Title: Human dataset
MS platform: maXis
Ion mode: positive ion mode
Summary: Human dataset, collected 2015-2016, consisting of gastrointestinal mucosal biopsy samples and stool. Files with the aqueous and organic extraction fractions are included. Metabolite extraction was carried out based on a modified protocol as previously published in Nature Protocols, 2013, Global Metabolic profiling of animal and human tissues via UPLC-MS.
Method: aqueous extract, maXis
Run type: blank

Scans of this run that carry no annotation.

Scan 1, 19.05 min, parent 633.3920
99.0737	4
117.0824	5
133.0760	6
173.0823	4
177.1014	5
199.0797	5
590.6863	4
630.0286	4
631.3854	5
633.3945	100

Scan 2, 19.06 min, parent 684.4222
133.0767	7
177.0994	6
287.1277	8
317.1683	7
359.1870	6
681.5137	7
682.0836	9
682.4337	21
682.7466	14
684.4229	100

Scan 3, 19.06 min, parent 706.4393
117.0825	6
250.1688	6
702.7533	6
703.0779	7
703.4189	6
703.4795	7
703.7444	6
704.4517	7
704.4963	9
706.4374	100

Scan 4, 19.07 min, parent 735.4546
101.0540	6
117.0793	6
133.0760	5
361.1893	5
732.0952	9
732.4284	31
732.7581	10
733.0963	15
733.4328	6
735.4557	100

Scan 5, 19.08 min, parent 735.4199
133.0721	5
235.1545	5
331.1736	4
732.0653	13
732.3958	16
732.7313	20
733.0591	10
733.3990	6
733.4352	10
735.4223	100

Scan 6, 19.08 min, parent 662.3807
117.0746	7
133.0702	10
233.1461	5
373.1750	8
495.2029	6
658.6987	6
659.0468	7
659.4235	17
660.4296	13
662.3812	100

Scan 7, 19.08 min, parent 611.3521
133.0681	7
171.1542	6
221.0565	8
266.9642	6
281.0184	8
355.0272	26
356.0318	12
609.3466	8
609.6735	19
611.3516	100

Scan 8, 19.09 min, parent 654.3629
97.0928	14
146.0789	17
175.1154	15
177.0902	18
219.1326	13
264.1670	11
317.1528	12
417.2010	12
651.3635	15
654.3644	100

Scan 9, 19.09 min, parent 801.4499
117.0768	9
132.0866	8
177.0904	8
235.1541	8
243.2035	7
265.1478	7
735.9165	14
799.4745	10
799.7722	9
801.4503	100

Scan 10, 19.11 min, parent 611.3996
221.0720	7
249.0549	4
266.9925	5
355.0551	18
400.9598	5
608.4996	5
609.3904	20
609.7223	11
609.7742	8
611.3977	100

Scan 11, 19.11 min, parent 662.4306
133.0789	5
177.1051	8
180.0994	5
183.0465	6
615.0470	7
639.7336	5
659.4013	6
659.4717	8
660.4866	5
662.4301	100

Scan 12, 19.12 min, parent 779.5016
133.0801	8
141.1578	9
177.1048	16
215.1956	9
233.1672	6
257.2355	8
273.1582	6
294.1946	10
777.5205	7
779.5004	100

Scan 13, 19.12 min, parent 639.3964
117.0859	14
124.0765	15
133.0807	12
177.1051	21
199.0846	12
201.1706	12
221.1512	11
272.1874	17
626.5078	11
639.3995	100

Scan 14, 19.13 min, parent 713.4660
103.0711	7
117.0867	6
133.0789	7
243.2226	4
257.2343	5
272.1800	5
445.2616	5
711.4500	9
711.4898	6
713.4653	100

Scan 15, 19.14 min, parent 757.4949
117.0850	5
124.0736	6
133.0802	11
173.1107	5
177.1053	9
445.2643	5
712.4304	6
755.4715	9
755.8106	10
757.4926	100

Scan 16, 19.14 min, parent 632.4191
133.0807	9
141.1582	12
173.1115	9
210.1089	10
307.0679	10
504.3225	9
518.3144	9
610.0457	10
629.7220	11
632.4221	100

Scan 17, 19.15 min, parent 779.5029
117.0850	14
133.0813	14
141.1595	11
173.0941	10
199.1956	14
279.1973	9
713.4890	14
713.9679	10
777.5389	9
779.5005	100

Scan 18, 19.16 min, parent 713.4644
117.0866	6
141.1573	7
177.1034	8
206.1476	6
229.2091	6
257.1827	6
710.7877	10
711.1302	6
711.4864	7
713.4669	100

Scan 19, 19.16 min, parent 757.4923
117.0877	6
141.1584	12
166.0811	6
221.1539	6
737.1384	6
737.4595	6
755.4745	8
755.4843	11
755.8027	9
757.4930	100

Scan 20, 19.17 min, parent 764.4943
133.0824	7
177.1055	8
199.1948	9
272.1822	7
316.1961	7
419.2467	7
431.2358	9
445.2529	8
761.5430	12
764.4952	100

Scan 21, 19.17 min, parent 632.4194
133.0826	7
141.1601	9
177.1083	7
243.2321	7
445.2623	7
610.7131	8
629.4005	8
629.4677	8
630.0732	9
632.4244	100

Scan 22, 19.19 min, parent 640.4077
141.1569	10
177.1024	6
287.1794	7
311.2790	9
329.1723	7
331.1923	7
534.5209	6
595.6947	8
607.3678	7
640.4060	100

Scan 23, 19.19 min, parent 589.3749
141.1598	8
177.1007	11
185.1405	9
191.1166	8
219.0136	8
376.2360	8
504.3035	17
545.3580	9
563.3459	12
589.3748	100

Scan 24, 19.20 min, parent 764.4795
133.0795	5
141.1539	8
171.1651	6
177.1013	6
199.0819	6
213.0973	9
406.2489	6
761.5320	8
762.5284	9
764.4808	100

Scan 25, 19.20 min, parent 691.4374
133.0754	8
145.1161	10
177.1032	10
279.1899	8
359.1878	8
688.4123	9
688.7413	11
689.0864	10
689.4374	11
691.4398	100

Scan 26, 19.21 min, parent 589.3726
102.0632	7
147.0933	9
177.0946	8
199.0797	8
233.7558	7
263.0021	8
392.8319	7
437.4586	7
505.2900	7
589.3771	100

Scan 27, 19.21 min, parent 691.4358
117.0851	6
141.1531	6
205.1265	6
635.0274	7
644.3935	6
688.4109	15
688.7432	10
689.0899	6
689.7568	7
691.4373	100

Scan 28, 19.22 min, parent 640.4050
133.0773	20
151.0746	11
177.1012	18
201.7897	6
272.1841	9
301.1964	12
431.2395	7
616.8909	8
638.5728	8
640.4071	100

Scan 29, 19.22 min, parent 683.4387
102.0619	12
103.0701	12
133.0784	24
168.0972	10
177.1006	10
213.1000	12
227.1071	10
249.1538	9
603.3727	9
683.4417	100

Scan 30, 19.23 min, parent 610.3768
149.0369	50
222.0717	49
239.0811	67
267.9897	46
281.0376	55
283.2455	47
299.0395	47
355.0484	100
356.0508	97
401.9610	46
